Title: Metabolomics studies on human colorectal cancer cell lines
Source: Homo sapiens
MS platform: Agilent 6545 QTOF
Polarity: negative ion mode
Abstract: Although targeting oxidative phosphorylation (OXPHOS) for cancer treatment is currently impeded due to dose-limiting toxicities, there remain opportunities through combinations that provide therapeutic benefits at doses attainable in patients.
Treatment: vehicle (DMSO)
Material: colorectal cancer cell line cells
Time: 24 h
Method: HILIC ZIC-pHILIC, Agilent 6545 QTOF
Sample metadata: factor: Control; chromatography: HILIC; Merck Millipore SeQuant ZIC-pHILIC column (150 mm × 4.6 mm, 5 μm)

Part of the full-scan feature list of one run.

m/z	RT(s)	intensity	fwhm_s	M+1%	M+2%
250.975	247	3.0e3	3	-	-
881.549	247	2.8e3	5	-	-
285.168	247	2.1e3	10	-	-
478.293	248	9.4e3	43	-	-
560.898	248	5.3e3	5	-	-
584.383	248	3.1e3	6	-	-
311.188	249	6.6e3	28	-	-
807.572	249	4.6e3	24	-	-
247.455	249	4.5e3	11	-	-
258.189	250	4.7e3	26	-	-
437.283	250	2.2e3	11	-	-
444.996	250	4.4e3	9	-	-
258.171	251	8.8e3	30	-	-
327.180	251	2.6e3	5	-	-
480.309	252	8.6e3	43	-	-
557.327	252	3.2e3	41	-	-
240.160	252	3.1e3	34	-	-
283.153	252	2.1e3	24	-	-
462.299	252	2.9e3	32	-	-
331.197	252	2.6e3	6	-	-
345.214	252	2.5e3	16	-	-
1044.932	252	2.0e3	59	-	-
452.278	253	3.9e3	30	-	-
211.116	253	3.4e3	14	-	-
321.214	253	2.4e3	7	-	-
331.177	254	4.1e3	26	-	-
479.296	254	3.8e3	27	-	-
353.197	254	3.3e3	37	-	-
881.519	254	3.2e3	18	-	-
717.558	254	2.8e3	14	-	-
238.145	254	2.5e3	18	-	-
244.155	254	2.4e3	5	-	-
582.340	254	7.6e3	44	-	-
359.170	254	3.2e3	29	-	-
436.307	254	2.5e3	24	-	-
314.198	254	2.1e3	14	-	-
257.158	255	3.3e3	12	-	-
833.556	256	4.3e3	22	-	-
99.045	256	3.2e3	51	-	-
715.508	256	2.6e3	19	-	-
327.253	256	2.0e3	4	-	-
141.924	256	2.0e3	15	-	-
325.204	256	6.0e3	19	-	-
421.227	257	2.6e3	20	-	-
810.556	257	2.5e3	4	-	-
78.960	257	2.3e3	32	-	-
262.144	257	2.2e3	66	-	-
267.160	258	6.6e3	27	-	-
594.962	258	6.5e3	108	-	-
257.139	258	5.9e3	34	-	-
694.956	258	5.1e3	116	-	-
229.181	258	3.5e3	9	-	-
554.308	258	3.2e3	37	-	-
347.170	258	2.7e3	12	-	-
330.187	258	2.7e3	9	-	-
285.168	258	2.3e3	8	-	-
466.308	258	2.1e3	8	-	-
66.010	259	6.3e3	57	-	-
197.082	259	3.6e3	23	-	-
225.149	259	3.4e3	61	-	-
321.168	259	2.5e3	25	-	-
321.208	259	2.4e3	8	-	-
435.257	259	2.2e3	7	-	-
444.973	260	8.9e3	668	-	-
213.112	260	3.9e3	23	-	-
389.077	260	3.1e3	74	-	-
271.153	260	2.9e3	3	-	-
255.159	260	2.3e3	17	-	-
211.131	260	2.3e3	9	-	-
223.170	260	6.1e3	78	-	-
717.525	260	4.0e3	26	-	-
146.040	260	3.4e3	107	-	-
201.113	260	2.7e3	28	-	-
288.181	260	2.7e3	15	-	-
329.115	260	2.4e3	22	-	-
240.100	261	4.7e3	14	-	-
834.615	261	3.4e3	14	-	-
66.020	261	3.4e3	54	-	-
223.188	261	3.3e3	64	-	-
450.261	261	2.4e3	26	-	-
199.114	261	2.3e3	10	-	-
225.109	262	5.2e3	22	-	-
240.119	262	3.2e3	6	-	-
699.498	262	2.4e3	18	-	-
431.226	262	2.4e3	5	-	-
301.180	262	2.4e3	4	-	-
235.189	262	1.0e4	14	-	-
225.089	262	8.8e3	21	-	-
236.173	262	3.7e3	14	-	-
315.142	263	2.1e3	10	-	-
244.154	264	7.4e3	14	-	-
317.183	264	4.8e3	16	-	-
287.148	264	4.2e3	19	-	-
244.176	264	3.9e3	17	-	-
339.223	264	3.2e3	9	-	-
343.171	264	3.1e3	28	-	-
738.534	264	2.1e3	11	-	-
317.160	264	8.2e3	16	-	-
342.185	264	5.5e3	17	-	-
394.997	264	4.1e3	24	-	-
418.098	264	3.9e3	4	-	-
360.239	264	3.8e3	14	-	-
938.004	264	3.2e3	954	-	-
240.161	264	2.7e3	19	-	-
326.030	264	2.2e3	15	-	-
327.180	264	2.2e3	18	-	-
401.161	264	2.0e3	6	-	-
344.999	265	4.0e3	118	-	-
359.199	265	2.1e3	7	-	-
331.001	266	2.8e3	14	-	-
295.002	266	2.7e3	39	-	-
787.538	266	2.2e3	18	-	-
315.178	266	4.0e3	14	-	-
155.071	267	4.6e3	13	-	-
175.097	267	3.5e3	16	-	-
113.061	267	2.9e3	42	-	-
155.086	267	2.3e3	6	-	-
241.107	268	3.3e3	20	-	-
135.985	268	2.6e3	99	-	-
92.026	268	2.3e3	12	-	-
129.055	268	6.1e3	8	-	-
129.070	268	3.0e3	9	-	-
1030.351	268	2.4e3	9	-	-
199.061	268	2.1e3	15	-	-
273.133	269	6.0e3	11	-	-
115.076	269	2.9e3	9	-	-
556.351	269	2.7e3	5	-	-
240.141	269	2.4e3	7	-	-
401.170	269	2.0e3	5	-	-
189.113	270	5.7e3	9	-	-
189.130	270	3.5e3	9	-	-
171.102	270	3.2e3	32	-	-
87.009	270	2.8e3	32	-	-
594.990	270	2.8e3	9	-	-
274.165	270	2.1e3	10	-	-
243.123	270	5.4e3	22	-	-
227.092	270	3.3e3	25	-	-
197.154	271	5.9e3	5	-	-
201.076	271	4.7e3	6	-	-
301.161	271	4.3e3	22	-	-
526.348	271	3.8e3	5	-	-
213.076	271	3.3e3	8	-	-
203.091	271	3.3e3	9	-	-
215.092	271	3.3e3	30	-	-
197.171	271	2.9e3	5	-	-
337.159	271	2.8e3	9	-	-
375.201	271	2.6e3	24	-	-
285.133	271	2.3e3	25	-	-
289.152	272	7.9e3	6	-	-
202.108	272	6.1e3	5	-	-
259.117	272	4.0e3	8	-	-
230.139	272	3.7e3	4	-	-
202.127	272	3.0e3	5	-	-
183.102	272	2.8e3	15	-	-
345.154	272	2.8e3	8	-	-
256.154	272	2.8e3	12	-	-
185.081	272	2.7e3	20	-	-
245.102	272	2.7e3	20	-	-
301.128	272	2.5e3	5	-	-
187.097	272	2.3e3	34	-	-
329.158	272	2.2e3	17	-	-
372.238	272	2.1e3	3	-	-
243.159	273	8.3e3	3	-	-
694.342	273	7.6e3	5	49	-
239.092	273	4.7e3	7	-	-
200.130	273	4.2e3	4	-	-
348.181	273	3.2e3	4	-	-
157.087	273	3.2e3	5	-	-
512.334	273	3.2e3	3	-	-
231.123	273	3.2e3	6	-	-
217.108	273	3.1e3	22	-	-
261.133	273	2.9e3	9	-	-
229.107	273	2.7e3	28	-	-
330.192	273	2.4e3	10	-	-
316.170	273	2.3e3	4	-	-
243.087	273	2.3e3	12	-	-
361.185	273	2.0e3	19	-	-
227.128	273	5.7e3	9	-	-
211.115	273	5.5e3	9	-	-
247.458	273	3.3e3	11	-	-
495.209	273	3.3e3	3	-	-
167.107	273	2.9e3	5	-	-
120.053	276	6.5e3	45	-	-
700.558	277	2.8e3	22	-	-
494.994	278	3.3e3	5	-	-
325.203	278	3.0e3	14	-	-
845.569	279	2.5e3	20	-	-
716.520	279	4.7e3	38	-	-
872.594	281	2.5e3	14	-	-
594.989	281	2.3e3	5	-	-
847.639	281	4.2e3	41	-	-
716.553	281	3.1e3	41	-	-
244.156	282	2.7e3	3	-	-
250.981	282	2.3e3	9	-	-
560.899	283	6.4e3	7	-	-
418.100	283	3.2e3	3	-	-
866.584	283	2.3e3	9	-	-
273.132	283	2.4e3	24	-	-
238.145	283	2.4e3	13	-	-
209.096	283	2.3e3	10	-	-
